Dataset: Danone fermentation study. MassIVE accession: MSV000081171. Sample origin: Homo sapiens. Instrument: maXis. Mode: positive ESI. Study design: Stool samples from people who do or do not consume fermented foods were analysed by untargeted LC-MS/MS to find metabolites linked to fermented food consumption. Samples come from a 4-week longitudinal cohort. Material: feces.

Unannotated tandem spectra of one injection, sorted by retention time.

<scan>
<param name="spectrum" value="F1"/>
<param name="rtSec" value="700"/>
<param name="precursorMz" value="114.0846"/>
<Mz>90.9472 100.9407 108.9586</Mz>
<height>100 6 26</height>
</scan>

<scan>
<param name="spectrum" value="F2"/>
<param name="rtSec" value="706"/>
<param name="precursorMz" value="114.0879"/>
<Mz>90.9465 100.9425 108.9586 109.0122</Mz>
<height>100 13 20 5</height>
</scan>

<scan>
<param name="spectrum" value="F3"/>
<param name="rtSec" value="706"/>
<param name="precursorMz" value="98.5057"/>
<Mz>80.9741 87.0042 90.9491 96.0100</Mz>
<height>14 100 12 28</height>
</scan>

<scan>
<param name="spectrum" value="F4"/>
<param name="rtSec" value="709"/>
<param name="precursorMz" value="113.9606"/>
<Mz>90.9473 91.9467 98.0588 100.9452 108.9571 109.0085 113.9626</Mz>
<height>100 3 3 7 19 4 76</height>
</scan>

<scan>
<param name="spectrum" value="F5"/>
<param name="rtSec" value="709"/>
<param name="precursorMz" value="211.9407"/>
<Mz>95.0452 99.0441 105.0337 140.9968 149.0598 149.9361 150.0617 167.9574 170.9170 188.9261 193.9289 201.9299 203.9345 211.9375</Mz>
<height>5 4 48 5 100 5 7 4 6 8 10 4 4 19</height>
</scan>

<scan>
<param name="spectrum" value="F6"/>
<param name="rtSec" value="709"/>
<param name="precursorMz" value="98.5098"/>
<Mz>80.9737 87.0038 88.0242 96.0111 96.0735 96.9796</Mz>
<height>8 100 13 64 7 12</height>
</scan>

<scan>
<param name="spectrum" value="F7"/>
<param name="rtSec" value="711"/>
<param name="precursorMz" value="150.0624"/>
<Mz>89.0602 105.0335 105.9603 122.0202 123.0199 132.0007 140.9485 150.0640</Mz>
<height>6 100 7 6 7 13 6 59</height>
</scan>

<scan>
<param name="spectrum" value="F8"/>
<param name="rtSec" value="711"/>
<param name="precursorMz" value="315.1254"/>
<Mz>105.0341 106.0370 149.0595 150.0627 268.8961</Mz>
<height>11 1 100 15 1</height>
</scan>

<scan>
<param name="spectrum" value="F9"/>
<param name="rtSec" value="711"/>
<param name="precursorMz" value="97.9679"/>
<Mz>86.0086 86.9533 87.0033 95.0129 96.0103</Mz>
<height>33 26 100 34 62</height>
</scan>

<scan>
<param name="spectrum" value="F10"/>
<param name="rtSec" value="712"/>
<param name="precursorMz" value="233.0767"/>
<Mz>113.9661 146.0962 180.9126 181.1215 187.9397 188.9240 192.9768 198.0170 209.0623 210.9389 212.9674 219.9223 225.9914 233.0775</Mz>
<height>3 4 4 4 5 5 4 3 11 4 4 4 4 100</height>
</scan>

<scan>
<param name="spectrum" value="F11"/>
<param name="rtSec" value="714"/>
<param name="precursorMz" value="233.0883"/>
<Mz>105.0298 143.0398 151.0756 159.0165 167.0252 170.9014 171.9344 177.8548 183.0556 193.9291 209.0638 211.9403 215.0226 227.9603</Mz>
<height>46 29 19 33 25 22 28 23 39 43 36 35 100 31</height>
</scan>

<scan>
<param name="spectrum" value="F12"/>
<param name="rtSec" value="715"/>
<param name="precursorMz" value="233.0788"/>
<Mz>105.0309 123.0372 146.0526 188.9257 200.9283 209.0641 210.1276 210.9395 211.9351 213.1134 215.0265 221.0680 229.9505 233.0805</Mz>
<height>9 3 5 5 3 4 4 4 8 4 10 5 4 100</height>
</scan>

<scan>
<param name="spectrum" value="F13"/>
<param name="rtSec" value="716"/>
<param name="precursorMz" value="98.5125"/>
<Mz>77.9990 87.0050 95.9852 96.0112</Mz>
<height>12 100 20 77</height>
</scan>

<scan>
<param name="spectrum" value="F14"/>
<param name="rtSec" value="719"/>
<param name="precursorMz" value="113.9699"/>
<Mz>85.0402 90.9470 100.9419 101.9454 108.9576</Mz>
<height>10 100 7 11 19</height>
</scan>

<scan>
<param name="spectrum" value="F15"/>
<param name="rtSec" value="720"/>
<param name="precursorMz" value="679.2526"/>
<Mz>205.0110 337.0109 337.0639 337.1035 338.1141 361.1899 365.0742 365.1380 366.1395 382.8352 413.7176 502.7305 596.9466 639.1669</Mz>
<height>8 7 8 40 22 10 10 100 18 7 7 8 8 7</height>
</scan>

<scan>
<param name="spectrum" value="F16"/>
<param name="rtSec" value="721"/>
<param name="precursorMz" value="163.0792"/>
<Mz>77.0409 84.9558 105.0322 117.9820 119.9727 133.9756 160.0723 163.0758</Mz>
<height>8 6 86 12 6 7 8 100</height>
</scan>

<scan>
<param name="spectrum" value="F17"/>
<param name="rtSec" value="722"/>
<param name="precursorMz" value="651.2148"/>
<Mz>105.0335 149.0634 175.0383 304.3446 337.0476 337.1041 337.3926 338.1068 369.8572 491.9429 519.6870 531.6429 585.8575 600.3670</Mz>
<height>3 3 5 4 11 100 3 27 3 3 5 4 4 3</height>
</scan>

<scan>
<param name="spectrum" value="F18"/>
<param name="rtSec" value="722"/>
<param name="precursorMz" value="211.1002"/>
<Mz>84.9570 89.0598 105.0346 133.0815 149.0594 150.0647 154.9372 161.1338 170.9120 188.9182 191.9359 195.0430 205.9290 206.9444</Mz>
<height>5 10 42 6 100 26 5 7 17 6 7 5 7 5</height>
</scan>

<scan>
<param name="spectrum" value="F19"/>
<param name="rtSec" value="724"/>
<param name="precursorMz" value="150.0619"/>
<Mz>77.0384 104.0069 105.0336 122.0200 140.9570 150.0640</Mz>
<height>10 10 100 9 15 58</height>
</scan>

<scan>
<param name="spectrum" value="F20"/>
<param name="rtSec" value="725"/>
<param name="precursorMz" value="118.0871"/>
<Mz>116.9650 117.0785 117.9625 118.0867</Mz>
<height>6 10 8 100</height>
</scan>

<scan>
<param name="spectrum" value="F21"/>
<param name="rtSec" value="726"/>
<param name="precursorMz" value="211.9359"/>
<Mz>95.0765 105.0337 106.0390 125.9862 149.0589 150.0617 151.0320 168.9538 170.9201 187.9392 188.9252 193.1227 201.8698 211.9351</Mz>
<height>5 41 3 4 100 10 4 5 4 9 15 7 3 7</height>
</scan>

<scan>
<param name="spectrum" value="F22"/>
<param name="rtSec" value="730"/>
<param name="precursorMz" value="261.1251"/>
<Mz>106.0366 125.0915 136.9305 184.9166 216.9833 219.9292 220.9327 231.0857 243.9272</Mz>
<height>94 85 65 94 53 62 88 100 50</height>
</scan>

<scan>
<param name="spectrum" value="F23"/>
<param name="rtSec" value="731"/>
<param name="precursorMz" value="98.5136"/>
<Mz>79.0007 84.9491 87.0051 88.9518 96.0087 96.9935</Mz>
<height>9 11 100 8 85 13</height>
</scan>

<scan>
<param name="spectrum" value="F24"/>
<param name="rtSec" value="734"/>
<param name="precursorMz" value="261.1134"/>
<Mz>95.0514 132.0899 136.0152 151.1091 164.9063 179.1772 190.9643 205.0699 208.9105 221.9966 236.9676 243.0340 256.9406 261.1109</Mz>
<height>6 8 8 6 6 8 5 6 7 6 11 8 9 100</height>
</scan>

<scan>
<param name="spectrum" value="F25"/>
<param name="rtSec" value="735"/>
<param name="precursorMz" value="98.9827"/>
<Mz>77.9996 87.0029 90.9492 95.9859 96.0092 97.0000 97.0132 98.9836</Mz>
<height>5 49 11 3 50 6 6 100</height>
</scan>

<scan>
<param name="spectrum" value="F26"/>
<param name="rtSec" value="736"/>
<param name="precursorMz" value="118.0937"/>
<Mz>76.9305 80.9217</Mz>
<height>100 100</height>
</scan>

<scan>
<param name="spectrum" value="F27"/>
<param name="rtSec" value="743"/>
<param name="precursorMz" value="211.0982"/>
<Mz>88.0102 95.0493 104.9946 105.0315 143.9863 149.0598 150.0629 152.0598 175.9570 178.9644 188.9248 193.1205 204.9798 205.0381</Mz>
<height>5 7 8 24 6 100 18 7 7 6 9 4 5 5</height>
</scan>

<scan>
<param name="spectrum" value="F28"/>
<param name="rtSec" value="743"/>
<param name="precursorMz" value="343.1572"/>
<Mz>95.0502 98.9837 105.0335 154.9454 158.9316 163.0766 164.0807 202.9533 262.8761 273.8887 283.0271 292.1487 297.9189 320.0101</Mz>
<height>3 3 40 3 3 100 14 3 3 3 3 4 3 4</height>
</scan>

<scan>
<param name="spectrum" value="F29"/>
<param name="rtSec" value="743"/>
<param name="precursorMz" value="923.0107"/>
<Mz>229.9203 247.9327 250.9103 321.9266 339.9405 433.9413 453.9521 545.9543 563.9644 565.9623 677.9732 678.9568 789.9902 923.0165</Mz>
<height>7 16 8 12 7 9 12 11 9 14 48 10 64 100</height>
</scan>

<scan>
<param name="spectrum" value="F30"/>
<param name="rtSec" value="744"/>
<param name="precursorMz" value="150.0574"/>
<Mz>95.0480 99.0018 105.0335 106.0390 111.0225</Mz>
<height>14 9 100 28 10</height>
</scan>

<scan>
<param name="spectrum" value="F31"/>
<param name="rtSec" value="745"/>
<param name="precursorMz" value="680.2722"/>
<Mz>105.0375 201.0074 244.8982 337.1082 338.1119 341.9438 345.6720 365.0700 365.1346 366.1402 420.7728 529.8318 579.8468 613.3454</Mz>
<height>7 9 9 70 43 8 7 11 100 34 9 10 9 8</height>
</scan>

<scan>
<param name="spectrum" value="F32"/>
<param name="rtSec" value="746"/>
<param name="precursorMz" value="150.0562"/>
<Mz>77.0278 105.0331 106.0353 126.9734 127.9757 131.9323 132.0068 139.0219</Mz>
<height>10 100 9 11 8 16 7 10</height>
</scan>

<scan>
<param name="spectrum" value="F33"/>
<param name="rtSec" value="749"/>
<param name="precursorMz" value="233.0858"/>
<Mz>105.0283 109.1012 154.9939 157.1023 163.0818 179.0039 180.1142 189.0399 191.0595 207.0359 209.0632 211.9410 218.0540 221.9268</Mz>
<height>48 30 35 23 36 28 26 22 32 31 100 74 33 24</height>
</scan>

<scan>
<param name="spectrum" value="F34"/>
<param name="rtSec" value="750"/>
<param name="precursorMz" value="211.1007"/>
<Mz>95.0506 95.0868 97.9922 105.0127 105.0331 143.0110 149.0598 150.0629 195.1287 195.1626 199.0408 207.9866</Mz>
<height>4 5 3 4 37 4 100 18 4 5 3 4</height>
</scan>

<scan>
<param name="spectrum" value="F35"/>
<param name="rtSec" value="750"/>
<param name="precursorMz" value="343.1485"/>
<Mz>105.0317 148.9892 149.0621 163.0751 164.0788 270.9055 282.9547 283.0262 295.0557 296.0803 300.8794 301.8582 331.2224 340.9155</Mz>
<height>14 2 3 100 18 3 2 4 2 3 3 3 3 2</height>
</scan>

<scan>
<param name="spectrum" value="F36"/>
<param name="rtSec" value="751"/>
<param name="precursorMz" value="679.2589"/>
<Mz>181.0560 337.1077 338.1074 348.8446 365.1401 366.1377 367.1452 371.0978 386.7316 462.8793 470.7852 531.9750 548.5959 579.9454</Mz>
<height>6 55 18 4 100 20 7 5 5 7 4 4 6 4</height>
</scan>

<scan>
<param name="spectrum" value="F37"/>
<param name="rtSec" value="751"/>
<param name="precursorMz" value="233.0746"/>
<Mz>105.0334 144.9947 149.0659 157.0025 170.9124 180.9340 197.0119 201.9308 209.0654 211.7919 215.0228 217.0992 218.0677 233.0775</Mz>
<height>5 5 5 6 4 4 6 6 9 7 10 5 10 100</height>
</scan>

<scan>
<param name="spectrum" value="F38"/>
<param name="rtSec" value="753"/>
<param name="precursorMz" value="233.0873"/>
<Mz>105.0406 116.0416 124.9795 152.0607 160.9896 186.0877 191.9554 200.0456 209.0680 210.9186 211.9477 215.0315 218.0689 227.9672</Mz>
<height>22 23 31 28 29 23 45 41 24 26 24 47 100 24</height>
</scan>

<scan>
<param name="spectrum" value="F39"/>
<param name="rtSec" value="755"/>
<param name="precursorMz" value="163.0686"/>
<Mz>98.0703 98.9893 105.0080 105.0327 106.0355 113.0277 113.9633 117.9570 119.0038 119.9752 129.0296 140.0303 145.9871 152.0144</Mz>
<height>17 5 7 100 7 11 8 8 9 8 10 6 7 9</height>
</scan>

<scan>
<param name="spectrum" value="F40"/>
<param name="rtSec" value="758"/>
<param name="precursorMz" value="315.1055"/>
<Mz>105.0335 149.0598 150.0635</Mz>
<height>11 100 10</height>
</scan>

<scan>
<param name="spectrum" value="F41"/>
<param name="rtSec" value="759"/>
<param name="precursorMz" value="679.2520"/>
<Mz>105.0351 149.0616 337.1035 338.1114 365.1385 366.1386 367.1334 463.3427 494.8595 505.2107 522.7916 578.5876 609.6691 666.7805</Mz>
<height>8 10 77 16 100 20 7 6 8 6 6 5 6 6</height>
</scan>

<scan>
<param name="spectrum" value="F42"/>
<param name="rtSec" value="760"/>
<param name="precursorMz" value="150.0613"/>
<Mz>77.0400 90.9046 91.0530 104.0115 105.0332 105.9640 106.0376 122.0181 132.0035 146.0283 150.0634</Mz>
<height>6 7 7 6 74 8 19 5 20 12 100</height>
</scan>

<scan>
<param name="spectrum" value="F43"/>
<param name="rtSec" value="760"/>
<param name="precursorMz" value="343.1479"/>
<Mz>77.0381 105.0338 106.0384 111.0778 163.0759 164.0771 165.0839 212.9885 219.0151 270.8814 282.9092 292.8076 305.0743 313.8782</Mz>
<height>3 25 3 5 100 10 3 4 3 3 3 3 4 4</height>
</scan>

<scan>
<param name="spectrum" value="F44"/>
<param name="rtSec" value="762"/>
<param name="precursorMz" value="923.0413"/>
<Mz>229.9199 246.9250 247.9321 250.9167 321.9243 339.9432 342.9262 451.9585 453.9515 545.9600 565.9666 677.9772 789.9899 790.9870</Mz>
<height>10 11 36 16 17 11 12 9 23 13 41 59 100 15</height>
</scan>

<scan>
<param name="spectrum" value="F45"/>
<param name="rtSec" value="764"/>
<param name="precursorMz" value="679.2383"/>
<Mz>149.0637 234.0776 337.1031 338.1121 339.1141 365.1369 366.1422 430.8191 484.0586 525.8658 560.5841 590.3915 597.8612 619.5804</Mz>
<height>5 4 68 10 7 100 17 5 6 5 4 5 6 4</height>
</scan>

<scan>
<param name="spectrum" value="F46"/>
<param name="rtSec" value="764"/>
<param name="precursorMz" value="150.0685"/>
<Mz>105.0324 106.0340 118.0359 128.0209 132.0011 146.0281</Mz>
<height>100 7 8 5 7 7</height>
</scan>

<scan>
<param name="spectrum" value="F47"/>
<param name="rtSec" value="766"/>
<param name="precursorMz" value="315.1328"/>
<Mz>105.0338 136.9343 149.0601 150.0632</Mz>
<height>10 1 100 18</height>
</scan>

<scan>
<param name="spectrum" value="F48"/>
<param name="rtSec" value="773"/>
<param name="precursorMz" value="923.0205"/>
<Mz>175.9856 229.9215 247.9315 319.9331 321.9283 341.9453 451.9530 453.9487 565.9626 675.9882 677.9768 789.9911 790.9982 923.0171</Mz>
<height>8 12 16 9 28 7 7 7 17 7 44 65 10 100</height>
</scan>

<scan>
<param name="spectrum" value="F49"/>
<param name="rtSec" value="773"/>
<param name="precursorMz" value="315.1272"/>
<Mz>105.0350 149.0598 150.0630</Mz>
<height>13 100 14</height>
</scan>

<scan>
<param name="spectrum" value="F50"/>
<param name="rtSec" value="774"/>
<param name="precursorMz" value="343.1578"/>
<Mz>99.0810 105.0321 133.1029 163.0755 163.1125 164.0779 235.0247 239.0074 252.8851 261.0089 282.9499 289.8988 318.8961 341.2736</Mz>
<height>4 30 4 100 4 23 5 5 4 5 4 5 4 5</height>
</scan>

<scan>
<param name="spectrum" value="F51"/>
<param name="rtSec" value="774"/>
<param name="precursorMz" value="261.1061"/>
<Mz>193.1185 221.9373 233.9168 237.0297 238.9337 254.9611 261.1072</Mz>
<height>5 4 5 6 7 11 100</height>
</scan>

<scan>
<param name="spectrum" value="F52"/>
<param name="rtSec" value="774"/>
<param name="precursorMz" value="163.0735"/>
<Mz>77.0410 105.0339 135.0430 139.9772 163.0746</Mz>
<height>11 57 9 5 100</height>
</scan>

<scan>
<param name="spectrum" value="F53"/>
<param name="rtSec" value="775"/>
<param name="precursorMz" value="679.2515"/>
<Mz>250.8296 269.0077 273.0330 288.9235 337.1044 338.1072 365.1349 366.1360 371.4586 375.0802 458.7619 580.9518 632.7919 635.6293</Mz>
<height>4 4 5 3 29 8 100 14 6 4 4 5 4 4</height>
</scan>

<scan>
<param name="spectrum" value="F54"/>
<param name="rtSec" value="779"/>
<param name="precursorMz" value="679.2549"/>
<Mz>251.0188 321.0125 337.0435 337.1044 338.1008 353.8762 365.0807 365.1346 366.1364 367.1454 402.9441 450.7903 637.0770 659.0498</Mz>
<height>4 4 10 62 8 5 6 100 31 9 6 5 4 5</height>
</scan>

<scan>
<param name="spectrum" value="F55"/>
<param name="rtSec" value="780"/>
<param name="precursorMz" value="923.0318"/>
<Mz>229.9187 247.9312 299.9276 321.9277 341.9351 431.9381 453.9486 545.9539 563.9654 565.9628 677.9822 678.9682 789.9891 790.9921</Mz>
<height>7 25 9 21 10 9 12 15 8 28 45 11 100 18</height>
</scan>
